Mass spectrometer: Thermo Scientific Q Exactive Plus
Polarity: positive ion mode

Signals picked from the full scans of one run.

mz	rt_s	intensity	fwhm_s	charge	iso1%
580.3541	403	7.6e5	8	1	28
88.0758	404	2.7e6	10	-	-
525.2666	404	7.0e5	3	1	27
446.2960	405	1.9e6	6	1	19
548.3637	406	3.5e6	4	1	27
113.9638	406	1.0e6	77	-	-
525.2879	406	6.2e5	4	1	21
499.2747	406	4.9e5	4	1	22
402.2698	408	5.8e5	4	1	17
372.2592	411	9.1e5	8	1	18
399.2225	412	1.7e6	3	1	20
430.2283	412	1.1e6	9	1	20
444.2803	412	9.4e5	4	1	20
186.1126	412	6.0e5	6	1	8
325.1759	413	1.6e6	4	1	18
562.3432	413	1.4e6	4	1	26
517.2853	413	1.1e6	9	1	27
548.2910	413	9.3e5	13	1	24
604.3538	415	8.5e5	4	1	26
182.0813	415	1.2e6	7	1	9
303.1705	415	9.0e5	5	1	19
164.0707	415	7.8e5	8	1	9
624.3801	415	6.2e5	9	1	28
281.1960	415	5.1e5	10	1	15
147.1129	415	4.7e5	3	-	-
514.3234	415	4.6e5	4	1	28
312.1654	417	1.0e6	4	1	12
386.2384	418	8.8e5	4	1	16
87.0806	418	5.0e5	8	-	-
356.2280	418	4.9e5	4	-	-
569.3142	420	6.9e5	3	1	26
88.0758	421	2.8e6	14	-	-
592.3901	421	2.7e6	4	1	31
274.1700	421	5.2e5	3	2	30
543.3010	421	4.9e5	4	1	23
490.3222	421	1.5e6	4	1	21
111.0805	423	9.9e5	7	1	8
171.1018	423	4.4e5	7	1	9
118.0862	425	2.2e6	258	-	-
446.2961	427	4.8e5	3	1	21
